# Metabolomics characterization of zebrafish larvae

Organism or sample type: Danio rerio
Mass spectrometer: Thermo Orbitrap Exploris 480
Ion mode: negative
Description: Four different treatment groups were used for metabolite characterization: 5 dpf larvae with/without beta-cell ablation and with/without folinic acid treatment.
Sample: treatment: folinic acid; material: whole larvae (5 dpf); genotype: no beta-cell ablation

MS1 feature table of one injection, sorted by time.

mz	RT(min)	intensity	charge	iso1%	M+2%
405.268	1.91	1.2e5	-	-	-
394.169	1.92	2.8e5	-	-	-
384.222	1.92	2.5e5	-	-	-
524.305	1.92	2.4e5	-	-	-
240.064	1.92	1.3e5	-	-	-
146.035	1.92	1.1e5	-	-	-
241.054	1.92	7.4e4	-	-	-
112.015	1.92	5.9e4	-	-	-
158.901	1.93	2.9e5	-	-	-
146.908	1.93	2.2e5	-	-	-
252.573	1.93	2.2e5	-	-	-
428.963	1.93	1.9e5	-	-	-
323.187	1.93	1.5e5	-	-	-
642.091	1.93	1.3e5	-	-	-
119.035	1.93	1.2e5	-	-	-
155.906	1.93	1.1e5	-	-	-
251.096	1.93	7.8e4	-	-	-
79.030	1.94	6.5e5	-	-	-
356.190	1.94	6.5e5	-	-	-
352.135	1.94	6.0e5	1	25	31
382.206	1.94	5.4e5	1	25	-
323.150	1.94	5.1e5	-	-	-
253.112	1.94	4.6e5	-	-	-
380.190	1.94	3.5e5	1	34	-
352.158	1.94	3.5e5	-	-	-
793.529	1.94	2.5e5	-	-	-
509.258	1.94	2.5e5	1	38	-
392.153	1.94	2.1e5	1	33	-
351.221	1.94	1.3e5	-	-	-
372.222	1.94	1.3e5	-	-	-
249.153	1.94	1.1e5	-	-	-
338.143	1.94	1.1e5	-	-	-
478.263	1.94	1.0e5	-	-	-
213.964	1.95	3.1e5	-	-	-
390.232	1.95	2.7e5	-	-	-
220.049	1.95	7.5e4	-	-	-
434.294	1.97	3.6e5	1	28	-
450.232	1.97	3.4e5	1	28	-
350.175	1.97	3.4e5	-	-	-
269.131	1.97	3.2e5	-	-	-
404.248	1.97	3.1e5	-	-	-
428.248	1.97	2.5e5	-	-	-
369.174	1.97	1.6e5	-	-	-
418.263	1.97	1.5e5	-	-	-
366.138	1.97	1.4e5	-	-	-
227.057	1.97	1.2e5	-	-	-
396.185	1.97	1.1e5	-	-	-
341.270	1.97	9.4e4	-	-	-
454.263	1.97	7.0e4	-	-	-
340.122	1.98	4.7e5	1	16	-
120.032	1.98	3.6e5	-	-	-
349.061	1.98	3.4e5	-	-	-
279.160	1.98	2.3e5	-	-	-
458.222	1.98	2.0e5	1	45	-
452.248	1.98	1.6e5	-	-	-
242.855	1.98	1.2e5	-	-	-
529.320	1.98	7.6e4	-	-	-
75.009	1.98	6.6e4	-	-	-
157.087	1.98	6.3e4	-	-	-
432.279	1.99	1.3e5	-	-	-
161.022	1.99	1.3e5	-	-	-
490.297	2.00	2.9e5	1	30	-
314.142	2.00	1.0e5	-	-	-
255.124	2.00	1.0e5	-	-	-
283.155	2.00	7.0e4	-	-	-
446.330	2.00	6.4e4	-	-	-
424.216	2.01	5.8e5	1	22	-
769.529	2.01	5.5e5	1	55	23
316.123	2.01	5.2e5	1	19	-
326.143	2.01	4.1e5	1	23	-
249.032	2.01	3.8e5	-	-	-
795.545	2.01	3.8e5	1	49	-
513.289	2.01	3.8e5	1	39	-
867.510	2.01	3.7e5	1	35	-
227.830	2.01	3.5e5	-	-	-
406.263	2.01	3.2e5	1	28	-
257.176	2.01	2.8e5	-	-	-
247.810	2.01	2.5e5	-	-	-
271.228	2.01	2.5e5	-	-	-
426.232	2.01	1.8e5	1	22	-
378.102	2.01	1.6e5	-	-	-
360.127	2.01	1.6e5	-	-	-
224.836	2.01	1.6e5	-	-	-
444.312	2.01	1.5e5	-	-	-
165.023	2.01	1.3e5	-	-	-
420.279	2.01	1.1e5	-	-	-
342.138	2.01	1.1e5	-	-	-
299.149	2.01	1.1e5	-	-	-
339.145	2.01	1.0e5	-	-	-
148.907	2.01	9.8e4	-	-	-
384.185	2.01	9.5e4	-	-	-
406.100	2.01	9.4e4	-	-	-
245.804	2.01	8.6e4	-	-	-
228.829	2.01	7.3e4	-	-	-
452.211	2.01	7.3e4	-	-	-
429.250	2.01	6.7e4	-	-	-
261.007	2.01	6.0e4	-	-	-
239.096	2.01	5.9e4	-	-	-
643.088	2.01	5.8e4	-	-	-
316.739	2.02	6.7e5	-	-	-
255.087	2.02	6.6e5	1	15	-
314.107	2.02	5.6e5	1	10	-
376.065	2.02	3.7e5	-	-	-
392.248	2.02	3.7e5	1	25	-
318.737	2.02	3.4e5	-	-	-
277.144	2.02	2.6e5	-	-	-
213.022	2.02	2.5e5	-	-	-
398.201	2.02	2.5e5	1	27	-
188.986	2.02	2.4e5	-	-	-
316.159	2.02	2.2e5	-	-	-
211.134	2.02	1.9e5	-	-	-
590.388	2.02	1.9e5	-	-	-
295.122	2.02	1.7e5	-	-	-
427.031	2.02	1.5e5	-	-	-
276.583	2.02	1.4e5	-	-	-
442.297	2.02	1.0e5	-	-	-
223.134	2.02	9.8e4	-	-	-
377.220	2.02	9.0e4	-	-	-
193.090	2.02	8.8e4	-	-	-
188.952	2.02	8.6e4	-	-	-
443.643	2.02	7.4e4	-	-	-
327.219	2.02	6.3e4	-	-	-
371.189	2.02	5.8e4	-	-	-
156.971	2.02	5.7e4	-	-	-
357.174	2.04	6.6e5	-	-	-
300.127	2.04	6.2e5	-	-	-
426.196	2.04	3.7e5	1	28	-
468.242	2.04	2.5e5	-	-	-
297.138	2.04	1.6e5	-	-	-
375.564	2.04	1.3e5	-	-	-
126.030	2.04	1.1e5	-	-	-
79.956	2.04	1.1e5	-	-	-
249.808	2.04	1.0e5	-	-	-
422.201	2.04	9.4e4	-	-	-
141.017	2.04	8.4e4	-	-	-
376.566	2.05	6.2e5	-	-	-
230.013	2.05	2.3e5	-	-	-
109.986	2.05	1.5e5	-	-	-
149.994	2.05	8.9e4	-	-	-
110.000	2.05	8.1e4	-	-	-
112.052	2.05	8.0e4	-	-	-
214.010	2.05	7.8e4	-	-	-
376.216	2.06	4.4e5	-	-	-
312.091	2.06	1.8e5	-	-	-
172.958	2.06	1.3e5	-	-	-
103.015	2.06	1.1e5	-	-	-
410.164	2.06	1.1e5	-	-	-
194.906	2.06	1.0e5	-	-	-
248.060	2.06	8.1e4	-	-	-
346.169	2.07	5.4e5	1	25	-
288.128	2.07	3.5e5	-	-	-
325.166	2.07	3.1e5	-	-	-
374.201	2.07	2.9e5	-	-	-
126.031	2.07	2.5e5	-	-	-
416.175	2.07	2.1e5	-	-	-
314.939	2.07	2.1e5	-	-	-
349.939	2.07	2.0e5	-	-	-
666.086	2.07	1.8e5	1	32	-
498.006	2.07	1.6e5	-	-	-
651.201	2.07	1.3e5	-	-	-
501.035	2.07	1.3e5	-	-	-
500.105	2.07	1.1e5	-	-	-
402.232	2.07	1.0e5	-	-	-
206.033	2.07	9.2e4	-	-	-
216.011	2.07	9.0e4	-	-	-
501.289	2.07	8.8e4	-	-	-
299.186	2.07	8.7e4	-	-	-
174.982	2.07	7.7e4	-	-	-
801.367	2.07	7.6e4	-	-	-
229.144	2.07	6.7e4	-	-	-
343.170	2.07	6.4e4	-	-	-
474.217	2.08	6.5e5	1	37	-
302.107	2.08	4.8e5	1	17	-
273.186	2.08	4.3e5	-	-	-
372.185	2.08	4.3e5	1	19	-
370.169	2.08	4.2e5	-	-	-
362.201	2.08	3.1e5	-	-	-
271.101	2.08	2.2e5	-	-	-
430.190	2.08	1.5e5	-	-	-
470.222	2.08	1.3e5	-	-	-
412.180	2.08	1.1e5	-	-	-
164.896	2.08	7.0e4	-	-	-
448.274	2.08	5.9e4	-	-	-
87.009	2.08	5.7e4	-	-	-
343.086	2.09	5.0e5	-	-	-
272.096	2.09	3.7e5	-	-	-
362.090	2.09	3.1e5	-	-	-
156.895	2.09	1.2e5	-	-	-
284.096	2.09	1.2e5	-	-	-
241.087	2.09	1.1e5	-	-	-
230.578	2.09	1.0e5	-	-	-
162.023	2.09	8.5e4	-	-	-
346.911	2.09	6.9e4	-	-	-
343.158	2.10	6.2e5	-	-	-
326.122	2.10	2.1e5	-	-	-
655.473	2.10	1.6e5	-	-	-
363.209	2.10	1.3e5	-	-	-
466.227	2.10	1.3e5	-	-	-
233.012	2.10	6.2e4	-	-	-
364.216	2.12	6.6e5	1	19	-
